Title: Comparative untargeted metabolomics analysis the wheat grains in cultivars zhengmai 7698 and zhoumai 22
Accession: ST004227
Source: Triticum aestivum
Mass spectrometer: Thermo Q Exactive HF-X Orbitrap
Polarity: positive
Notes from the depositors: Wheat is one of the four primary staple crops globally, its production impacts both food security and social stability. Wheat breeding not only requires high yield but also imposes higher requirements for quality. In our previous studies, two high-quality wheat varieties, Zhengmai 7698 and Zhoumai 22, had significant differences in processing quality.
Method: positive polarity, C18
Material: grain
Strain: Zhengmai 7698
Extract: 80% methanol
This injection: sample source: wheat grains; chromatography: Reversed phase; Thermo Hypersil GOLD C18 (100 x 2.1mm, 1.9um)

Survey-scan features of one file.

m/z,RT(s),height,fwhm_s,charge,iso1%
280.0514,105,6.9e6,17,2,22
140.0681,108,1.6e7,18,-,-
140.0682,109,1.7e7,23,1,5
155.0704,109,9.6e6,206,-,-
353.0916,112,1.4e7,7,2,27
684.2557,112,5.5e6,5,1,28
361.0778,112,4.7e6,7,2,35
705.1839,112,3.7e6,5,1,26
128.0820,114,4.5e6,8,-,-
130.0976,115,5.6e6,10,-,-
203.1393,115,4.8e6,6,-,-
123.0555,116,5.1e6,15,-,-
303.1553,116,4.5e6,7,1,15
118.0894,116,3.7e6,2,-,-
330.0732,120,1.1e7,7,1,12
179.0487,120,1.0e7,8,1,5
233.0592,120,7.9e6,8,1,9
291.0644,120,5.2e6,8,-,-
191.9722,121,5.0e6,189,-,-
308.0701,121,4.1e6,7,-,-
143.1180,122,1.4e7,12,1,8
116.9862,122,7.6e6,37,-,-
200.1284,122,4.1e6,9,-,-
251.0699,125,1.1e7,10,1,9
150.0584,127,2.0e7,13,1,6
133.0319,127,6.7e6,12,1,10
146.1176,131,6.4e6,14,-,-
139.0026,133,1.3e7,11,1,7
210.0611,133,1.1e7,10,1,10
291.9514,133,1.1e7,13,-,-
256.1294,133,4.1e6,7,-,-
129.0184,133,1.2e7,11,1,7
292.9596,133,6.1e6,12,1,10
437.9728,133,6.1e6,7,1,45
188.0920,133,5.3e6,11,-,-
276.9871,133,5.2e6,13,-,-
111.0080,133,4.6e6,12,-,-
147.0289,133,4.6e6,11,-,-
277.9722,133,4.5e6,13,-,-
228.0845,133,3.5e6,7,-,-
393.9832,134,4.4e6,7,1,16
126.0915,135,3.5e6,12,-,-
182.1154,137,9.1e6,11,1,10
116.9862,139,6.9e6,19,-,-
132.9584,140,1.8e7,53,-,-
130.0500,141,2.0e7,15,1,5
170.0813,142,1.6e7,11,1,10
152.0708,142,5.2e6,14,-,-
154.0474,143,3.5e6,13,-,-
332.1341,146,1.9e7,10,1,15
149.9611,146,1.9e7,49,-,-
150.9689,146,1.5e7,70,-,-
116.9862,146,6.0e6,13,-,-
113.0349,147,1.5e7,13,1,5
267.0590,147,6.7e6,11,1,9
307.0833,154,1.6e7,11,2,25
173.1399,155,1.2e7,13,1,8
149.9611,156,2.2e7,13,-,-
136.0618,159,1.7e7,16,-,-
132.9584,161,1.8e7,3,-,-
149.9611,162,2.2e7,3,-,-
136.0619,162,1.8e7,3,-,-
115.0392,162,4.4e6,20,-,-
149.9611,164,2.2e7,2,-,-
132.1020,165,2.5e7,6,-,-
136.0757,165,1.3e7,11,-,-
142.0500,167,4.2e6,20,-,-
170.0450,167,3.4e6,18,-,-
188.0556,168,3.6e6,19,-,-
149.9611,168,2.2e7,4,-,-
136.0618,168,2.1e7,6,-,-
115.0392,169,4.4e6,33,-,-
205.1338,171,1.8e7,246,-,-
165.0548,173,1.4e7,17,1,11
119.0494,173,5.5e6,16,1,8
147.0441,173,4.9e6,17,-,-
136.0757,173,2.1e7,11,1,10
149.9611,177,2.4e7,4,-,-
132.9584,177,1.8e7,10,-,-
149.9611,180,2.3e7,3,-,-
149.9611,184,2.4e7,4,-,-
149.9611,185,2.5e7,3,-,-
136.0618,187,2.6e7,9,-,-
132.9584,187,1.9e7,9,-,-
149.9611,188,2.5e7,4,-,-
132.9584,189,1.9e7,14,-,-
330.1385,191,3.8e6,15,1,19
149.9611,195,2.5e7,9,-,-
149.9610,203,2.5e7,4,-,-
132.9583,205,1.8e7,5,-,-
166.0475,207,6.0e6,49,-,-
132.9584,207,1.8e7,3,-,-
133.1054,207,9.2e6,22,-,-
319.1163,207,4.6e6,21,-,-
144.0656,208,4.1e6,55,-,-
290.0861,210,3.7e6,17,1,10
118.0865,213,2.6e7,3,-,-
132.9583,213,1.9e7,2,-,-
149.9611,214,2.6e7,13,-,-
189.9925,214,1.7e7,146,-,-
